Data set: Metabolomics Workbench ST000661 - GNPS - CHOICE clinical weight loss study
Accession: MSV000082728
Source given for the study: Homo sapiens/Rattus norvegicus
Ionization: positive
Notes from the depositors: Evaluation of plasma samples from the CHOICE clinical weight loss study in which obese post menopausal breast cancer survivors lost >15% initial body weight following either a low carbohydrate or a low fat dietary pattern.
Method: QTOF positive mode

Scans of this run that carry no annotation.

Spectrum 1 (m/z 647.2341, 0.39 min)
Mz: 136.9414; intensity: 470 | Mz: 138.9373; intensity: 361 |
Mz: 218.9438; intensity: 444 | Mz: 220.9411; intensity: 381 |
Mz: 270.9514; intensity: 177 | Mz: 284.9730; intensity: 408 |
Mz: 286.9736; intensity: 201 | Mz: 300.9481; intensity: 684 |
Mz: 302.9453; intensity: 884 | Mz: 316.9201; intensity: 189 |
Mz: 318.9201; intensity: 349 | Mz: 382.9521; intensity: 167 |
Mz: 384.9497; intensity: 324 | Mz: 384.9911; intensity: 160 |
Mz: 400.9202; intensity: 200 | Mz: 448.9792; intensity: 157 |
Mz: 450.9691; intensity: 173 | Mz: 464.9506; intensity: 400 |
Mz: 466.9518; intensity: 769 | Mz: 480.9231; intensity: 224 |
Mz: 482.9217; intensity: 999 | Mz: 546.9605; intensity: 337 |
Mz: 548.9132; intensity: 208 | Mz: 548.9509; intensity: 674 |
Mz: 549.0529; intensity: 173 | Mz: 564.9350; intensity: 574 |
Mz: 629.2216; intensity: 265 | Mz: 647.2366; intensity: 636

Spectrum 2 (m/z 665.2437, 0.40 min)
Mz: 112.9049; intensity: 94 | Mz: 136.9399; intensity: 130 |
Mz: 206.9838; intensity: 110 | Mz: 291.1030; intensity: 82 |
Mz: 298.1071; intensity: 122 | Mz: 299.1343; intensity: 125 |
Mz: 315.0968; intensity: 197 | Mz: 315.1329; intensity: 233 |
Mz: 320.9167; intensity: 115 | Mz: 333.1073; intensity: 189 |
Mz: 341.1161; intensity: 89 | Mz: 386.9597; intensity: 95 |
Mz: 443.1502; intensity: 132 | Mz: 443.1691; intensity: 85 |
Mz: 461.1529; intensity: 86 | Mz: 469.0304; intensity: 139 |
Mz: 469.1205; intensity: 157 | Mz: 482.9142; intensity: 177 |
Mz: 484.9157; intensity: 124 | Mz: 485.0317; intensity: 80 |
Mz: 511.1927; intensity: 100 | Mz: 529.2128; intensity: 222 |
Mz: 566.8922; intensity: 115 | Mz: 567.0059; intensity: 287 |
Mz: 583.0106; intensity: 78 | Mz: 587.2304; intensity: 88 |
Mz: 647.2367; intensity: 352 | Mz: 665.2434; intensity: 999

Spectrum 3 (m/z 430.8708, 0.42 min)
Mz: 136.9406; intensity: 845 | Mz: 234.9166; intensity: 999 |
Mz: 332.8935; intensity: 697 | Mz: 430.8715; intensity: 66

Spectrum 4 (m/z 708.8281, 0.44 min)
Mz: 136.9400; intensity: 200 | Mz: 176.8755; intensity: 71 |
Mz: 218.9467; intensity: 145 | Mz: 234.9171; intensity: 523 |
Mz: 316.9192; intensity: 485 | Mz: 332.8925; intensity: 627 |
Mz: 414.8946; intensity: 412 | Mz: 430.8763; intensity: 39 |
Mz: 512.8754; intensity: 999 | Mz: 512.9747; intensity: 73 |
Mz: 528.8506; intensity: 324 | Mz: 610.8542; intensity: 962 |
Mz: 610.8983; intensity: 96 | Mz: 626.8467; intensity: 32 |
Mz: 708.8280; intensity: 414

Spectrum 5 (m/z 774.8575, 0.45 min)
Mz: 136.9412; intensity: 184 | Mz: 176.8756; intensity: 234 |
Mz: 178.8765; intensity: 92 | Mz: 218.9415; intensity: 221 |
Mz: 234.9143; intensity: 259 | Mz: 300.9520; intensity: 235 |
Mz: 316.9197; intensity: 586 | Mz: 332.8959; intensity: 238 |
Mz: 398.9258; intensity: 149 | Mz: 414.8964; intensity: 485 |
Mz: 452.9561; intensity: 98 | Mz: 480.9262; intensity: 508 |
Mz: 480.9824; intensity: 76 | Mz: 494.8997; intensity: 77 |
Mz: 496.8975; intensity: 476 | Mz: 496.9139; intensity: 101 |
Mz: 512.8766; intensity: 128 | Mz: 578.7844; intensity: 111 |
Mz: 578.8167; intensity: 83 | Mz: 578.9049; intensity: 427 |
Mz: 578.9443; intensity: 207 | Mz: 594.8797; intensity: 459 |
Mz: 610.8575; intensity: 227 | Mz: 676.8649; intensity: 239 |
Mz: 676.8936; intensity: 90 | Mz: 676.9314; intensity: 135 |
Mz: 676.9533; intensity: 239 | Mz: 774.8533; intensity: 999

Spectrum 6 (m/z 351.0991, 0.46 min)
Mz: 136.9430; intensity: 63 | Mz: 157.0808; intensity: 22 |
Mz: 252.9182; intensity: 346 | Mz: 253.0573; intensity: 57 |
Mz: 351.0989; intensity: 999

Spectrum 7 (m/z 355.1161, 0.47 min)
Mz: 132.0649; intensity: 123 | Mz: 136.9386; intensity: 44 |
Mz: 136.9801; intensity: 70 | Mz: 142.0751; intensity: 54 |
Mz: 143.0824; intensity: 72 | Mz: 160.0632; intensity: 73 |
Mz: 160.9076; intensity: 63 | Mz: 195.9561; intensity: 42 |
Mz: 201.0881; intensity: 88 | Mz: 247.0927; intensity: 196 |
Mz: 251.0010; intensity: 126 | Mz: 252.0116; intensity: 36 |
Mz: 254.8883; intensity: 36 | Mz: 256.9181; intensity: 48 |
Mz: 265.0190; intensity: 102 | Mz: 272.9477; intensity: 251 |
Mz: 283.1196; intensity: 113 | Mz: 283.1419; intensity: 101 |
Mz: 294.9301; intensity: 218 | Mz: 294.9890; intensity: 248 |
Mz: 295.0051; intensity: 51 | Mz: 295.1061; intensity: 51 |
Mz: 309.0049; intensity: 101 | Mz: 309.0258; intensity: 39 |
Mz: 310.8815; intensity: 119 | Mz: 337.0958; intensity: 41 |
Mz: 338.0939; intensity: 404 | Mz: 355.1136; intensity: 999

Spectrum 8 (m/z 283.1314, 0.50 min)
Mz: 114.9626; intensity: 62 | Mz: 119.0499; intensity: 57 |
Mz: 153.0534; intensity: 36 | Mz: 163.0771; intensity: 60 |
Mz: 181.0858; intensity: 999 | Mz: 212.0919; intensity: 31 |
Mz: 223.0969; intensity: 528 | Mz: 241.0945; intensity: 31 |
Mz: 250.9747; intensity: 36

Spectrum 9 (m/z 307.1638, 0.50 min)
Mz: 171.1403; intensity: 186 | Mz: 175.0917; intensity: 189 |
Mz: 188.0700; intensity: 782 | Mz: 190.0877; intensity: 196 |
Mz: 195.0361; intensity: 199 | Mz: 247.0104; intensity: 448 |
Mz: 272.0948; intensity: 470 | Mz: 289.1168; intensity: 242 |
Mz: 290.1095; intensity: 486 | Mz: 307.1594; intensity: 999

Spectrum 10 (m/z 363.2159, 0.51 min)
Mz: 99.0909; intensity: 56 | Mz: 111.9695; intensity: 148 |
Mz: 112.0977; intensity: 69 | Mz: 168.0020; intensity: 48 |
Mz: 195.0337; intensity: 39 | Mz: 302.0250; intensity: 194 |
Mz: 303.0348; intensity: 130 | Mz: 327.2008; intensity: 34 |
Mz: 346.0087; intensity: 999 | Mz: 363.2141; intensity: 793

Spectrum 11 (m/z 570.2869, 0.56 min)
Mz: 116.9686; intensity: 164 | Mz: 195.0359; intensity: 999 |
Mz: 570.2880; intensity: 677

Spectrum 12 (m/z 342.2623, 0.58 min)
Mz: 57.0355; intensity: 8 | Mz: 60.0866; intensity: 16 |
Mz: 85.0308; intensity: 154 | Mz: 98.9770; intensity: 14 |
Mz: 143.0822; intensity: 12 | Mz: 157.0521; intensity: 17 |
Mz: 181.1626; intensity: 23 | Mz: 230.0475; intensity: 16 |
Mz: 240.9881; intensity: 21 | Mz: 241.1290; intensity: 11 |
Mz: 283.1913; intensity: 129 | Mz: 289.1171; intensity: 17 |
Mz: 307.2289; intensity: 24 | Mz: 342.2645; intensity: 999
